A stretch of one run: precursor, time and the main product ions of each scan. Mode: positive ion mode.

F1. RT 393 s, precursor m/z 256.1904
62.0606 100
238.1796 26
81.0703 21
93.0701 13
147.1165 12
67.0547 12
107.0856 11
95.0858 11
69.0705 9
109.1013 9
159.1167 9
149.1326 9
233.8990 8
201.1637 8
145.1008 8
121.1012 8
133.1012 7
173.1324 7
135.1167 7
72.0812 7
161.1322 7
105.0701 6

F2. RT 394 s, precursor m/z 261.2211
93.0702 100
121.1012 88
107.0857 80
81.0703 70
261.2209 68
135.1167 67
95.0858 67
149.1323 64
79.0547 49
243.2105 48
67.0548 44
163.1480 42
109.1013 31
147.1166 30
145.1010 28
133.1011 27
119.0856 26
161.1322 25
159.1166 23
105.0700 23
173.1322 23
131.0854 22

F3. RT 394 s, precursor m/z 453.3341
453.3351 100
95.0860 20
81.0703 18
109.1012 14
435.3229 14
107.0857 12
119.0855 11
67.0546 10
133.1012 7
57.0704 7
135.1164 6
121.1015 6
189.1635 6
123.1170 6
83.0858 5
69.0705 5
145.1011 5
317.1801 5
354.3361 5
55.0549 4
93.0702 4
149.1327 4

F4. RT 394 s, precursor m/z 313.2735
57.0706 100
71.0861 77
85.1016 44
95.0858 38
57.0342 32
81.0703 28
69.0704 20
109.1014 20
83.0859 19
63.9194 16
67.0548 14
218.8676 11
97.1015 11
313.2765 9
168.9807 8
308.9000 7
89.0602 7
55.0550 7
123.1168 7
121.1014 5
103.0756 5
135.1168 5

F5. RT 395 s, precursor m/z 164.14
164.1432 100
113.9638 59
131.9741 18
72.9376 15
90.9480 7
140.9842 3
107.0858 3
81.0702 2
121.1013 1
93.0704 1
100.0244 1
133.9538 1
115.9431 1

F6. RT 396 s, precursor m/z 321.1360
189.0053 100
174.9897 85
169.0157 36
154.9998 36
157.0154 33
185.0106 30
211.0258 29
170.9947 26
140.9838 23
203.0212 23
183.0312 21
131.0001 19
201.0049 19
199.0259 18
209.0105 17
229.0359 17
177.0209 16
213.0419 15
142.9999 15
215.0212 13
197.0104 13
225.0417 13

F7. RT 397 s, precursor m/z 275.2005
133.1011 100
275.2003 90
105.0701 73
119.0856 69
147.1166 48
149.0959 45
145.1010 45
91.0545 38
107.0857 35
93.0702 35
81.0703 33
95.0858 31
121.1012 29
163.1115 27
131.0855 26
159.1167 26
67.0548 25
79.0547 25
109.1014 22
161.1322 21
83.0859 19
257.1898 19

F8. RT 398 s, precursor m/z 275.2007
133.1013 100
275.2006 79
105.0702 75
119.0857 74
147.1168 53
93.0703 47
107.0859 47
149.0961 44
81.0704 40
145.1012 39
95.0860 38
91.0547 37
121.1014 33
79.0548 33
131.0856 30
67.0548 29
163.1117 28
159.1168 26
55.0550 26
69.0705 22
109.1015 21
83.0860 21

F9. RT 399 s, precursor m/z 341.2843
81.0704 100
119.0857 94
95.0859 94
283.2419 72
107.0857 69
121.1014 64
149.1325 61
93.0702 61
109.1014 52
159.1167 51
323.2729 45
135.1169 43
163.1481 42
173.1325 42
187.1483 39
133.1013 38
123.1170 38
161.1324 37
147.1168 36
145.1015 32
105.0704 31
201.1634 30

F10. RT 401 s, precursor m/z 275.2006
275.2007 100
133.1012 87
105.0702 70
119.0857 66
147.1167 58
81.0704 45
145.1011 45
95.0858 44
149.0959 38
93.0702 37
91.0547 35
107.0858 34
67.0547 31
131.0855 30
121.1013 29
159.1166 26
109.1013 24
161.1324 23
69.0704 22
163.1117 22
83.0860 21
135.1170 21

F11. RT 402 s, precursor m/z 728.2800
105.0337 100
106.0368 10
95.0492 7
93.0699 5
121.0648 4
265.1215 4
237.1264 4
201.0908 4
131.0853 4
163.0748 3
81.0705 3
161.0956 2
225.1276 2
135.0804 2

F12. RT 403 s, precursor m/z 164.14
164.1432 100
113.9638 57
131.9741 17
72.9376 15
90.9480 6
107.0857 3
99.9481 2
100.0247 2
133.9534 2
135.1044 1
71.9298 1
95.0858 1
114.9652 1
121.1012 1
154.9899 1
115.9428 1
81.0704 1

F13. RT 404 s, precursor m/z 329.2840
95.0858 100
109.1013 79
121.1012 75
81.0703 66
107.0857 64
161.1321 61
147.1165 58
69.0704 56
135.1167 54
159.1167 47
133.1011 46
173.1323 46
189.1636 45
271.2410 44
203.1792 43
119.0856 42
215.1792 42
123.1169 40
311.2733 39
93.0702 39
175.1480 38
105.0699 38

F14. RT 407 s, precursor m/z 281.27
95.0858 100
81.0703 98
69.0704 88
83.0859 79
109.1013 74
97.1015 59
67.0548 48
57.0705 39
55.0549 39
123.1169 37
121.1011 31
245.2263 27
71.0861 27
107.0857 26
93.0701 24
114.0915 24
133.1010 23
135.1168 23
263.2359 21
147.1170 19
100.0759 19
119.0856 19

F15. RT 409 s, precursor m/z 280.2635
95.0859 100
81.0703 98
109.1013 74
69.0704 68
83.0860 58
67.0548 51
97.1014 41
57.0706 36
245.2259 36
123.1168 34
55.0549 32
107.0858 31
121.1014 31
280.2636 26
263.2369 25
133.1011 25
93.0702 24
135.1166 23
119.0856 18
71.0861 17
161.1318 17
147.1170 16

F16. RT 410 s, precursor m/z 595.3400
529.2822 100
511.2714 63
531.2978 47
495.2402 32
496.2467 21
530.2859 21
480.2167 21
512.2744 9
63.9842 9
532.3011 8
513.2516 7
494.2333 5
571.3293 5
481.2165 4
497.2499 4
114.0916 3
255.0531 2
321.1008 2
116.9721 2

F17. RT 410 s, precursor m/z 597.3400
531.2797 100
513.2680 63
530.2859 45
533.2953 41
497.2399 33
532.2894 31
512.2744 28
482.2141 21
496.2391 20
498.2428 19
514.2683 15
481.2213 10
534.2961 9
515.2494 7
529.2822 6
511.2722 6
495.2353 5
499.2487 5
483.2152 4

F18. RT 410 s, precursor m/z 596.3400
529.2825 100
531.2891 82
511.2716 64
530.2856 57
513.2665 40
512.2751 36
495.2401 36
496.2456 34
532.3015 27
480.2166 26
533.2947 23
497.2432 22
481.2184 11
482.2151 10
494.2316 8
498.2433 7
515.2555 4
116.9720 4
303.0888 3
321.0985 3
309.1005 3
255.0515 3

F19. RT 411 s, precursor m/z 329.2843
95.0859 100
81.0704 75
121.1014 73
109.1015 65
107.0858 55
135.1169 52
161.1325 52
147.1168 50
119.0857 42
133.1012 42
93.0703 39
123.1170 38
69.0705 36
187.1481 36
189.1639 35
149.1324 33
175.1480 32
203.1793 30
105.0701 29
163.1481 28
173.1327 28
159.1168 24

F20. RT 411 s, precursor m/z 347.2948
95.0860 100
81.0704 85
107.0859 81
109.1015 80
135.1171 80
121.1015 79
93.0704 63
119.0859 55
133.1013 55
71.0498 50
147.1170 48
149.1325 45
161.1328 44
163.1483 43
123.1170 41
189.1635 36
105.0702 30
127.1118 27
69.0704 24
153.1276 21
175.1479 21
159.1166 21

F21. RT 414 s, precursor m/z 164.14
164.1432 100
113.9638 77
131.9742 23
72.9376 20
90.9480 8
107.0858 4
81.0703 2
140.9841 2
99.9485 2
95.0858 2
93.0703 2
115.9430 2
133.9533 2

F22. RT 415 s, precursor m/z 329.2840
95.0859 100
109.1014 94
107.0858 84
135.1169 83
121.1013 82
81.0703 76
161.1325 64
147.1168 61
93.0703 57
133.1012 56
175.1482 50
149.1324 49
119.0857 43
203.1796 43
69.0705 40
187.1480 39
189.1638 39
123.1170 38
173.1325 36
201.1639 32
163.1483 31
159.1169 30

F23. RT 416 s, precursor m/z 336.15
189.0056 100
174.9900 66
157.0157 54
191.0004 46
185.0106 35
176.9854 33
225.0418 33
169.0157 30
203.0211 27
170.9949 24
159.0111 23
155.0002 20
140.9845 18
131.0001 18
205.0157 17
167.0001 16
187.0061 16
183.0313 16
143.0000 15
227.0381 15
171.0109 14
201.0053 13

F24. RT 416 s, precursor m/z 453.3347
453.3364 100
95.0862 19
121.1013 17
107.0858 15
69.0704 14
109.1015 13
81.0703 13
147.1168 12
133.1013 12
119.0855 6
395.2934 6
93.0702 5
159.1170 5
83.0861 5
173.1319 5
105.0699 5
145.1012 4
123.1164 4
135.1168 4
435.3218 4
187.0374 4
175.1473 4

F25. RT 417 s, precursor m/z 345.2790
109.1014 100
95.0859 88
81.0704 86
121.1014 79
107.0858 66
93.0702 58
135.1169 52
133.1012 48
119.0857 41
147.1167 40
161.1327 40
159.1167 38
149.1325 35
69.0705 33
64.0204 32
175.1481 31
145.1008 30
105.0702 30
123.1171 27
201.1639 26
173.1324 25
67.0549 24

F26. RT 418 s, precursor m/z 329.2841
81.0704 100
95.0860 66
109.1015 53
121.1014 51
133.1012 44
107.0858 43
147.1169 42
69.0705 38
93.0703 33
161.1325 32
119.0858 31
135.1171 31
159.1169 29
173.1322 26
123.1169 26
149.1326 26
175.1482 22
187.1483 22
105.0702 21
189.1642 20
145.1013 19
203.1796 17

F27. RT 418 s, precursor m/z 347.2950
95.0860 100
109.1015 91
123.1170 76
121.1014 73
81.0704 72
107.0859 65
83.0861 53
97.1016 50
93.0703 44
133.1013 32
69.0705 29
67.0549 23
135.1168 19
105.0701 18
55.0550 18
147.1167 17
151.1117 16
161.1322 16
119.0857 15
189.1641 15
57.0706 13
111.1170 11

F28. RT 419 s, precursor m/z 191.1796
191.1795 100
121.1014 69
95.0860 60
135.1169 57
107.0859 35
109.1015 31
69.0705 23
93.0703 20
149.1326 16
83.0861 14
81.0704 10
97.1016 8
123.1171 7
55.0549 6
133.1012 5
63.9506 4
136.1202 4
122.1045 4
96.0893 4
79.0547 3
67.0548 3
57.0706 3

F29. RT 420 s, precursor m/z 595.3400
467.2832 100
465.2670 64
294.0762 43
531.2985 31
451.2504 27
280.0966 27
449.2350 27
262.0859 25
450.2426 21
468.2861 17
511.2724 16
466.2707 14
491.2571 14
281.1043 12
463.2520 11
261.0782 10
529.2823 7
532.3032 7
447.2182 7
513.2925 6
263.0920 6
436.2299 6

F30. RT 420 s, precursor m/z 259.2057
175.1482 100
259.2056 46
201.1639 42
119.0857 42
159.1169 36
145.1012 31
161.1324 31
69.0705 29
133.1013 28
123.1170 27
71.0498 23
85.0653 23
95.0860 20
185.1325 20
107.0858 20
171.1168 19
147.1168 19
109.1015 18
157.1012 16
81.0704 15
121.1014 15
173.1325 15

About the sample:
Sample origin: Euphorbiaceae
Instrument: Q-Exactive Plus
Preparation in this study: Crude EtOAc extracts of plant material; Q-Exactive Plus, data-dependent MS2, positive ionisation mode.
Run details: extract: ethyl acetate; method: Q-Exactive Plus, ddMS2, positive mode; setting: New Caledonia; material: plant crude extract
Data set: New Caledonian Euphorbiaceae part1
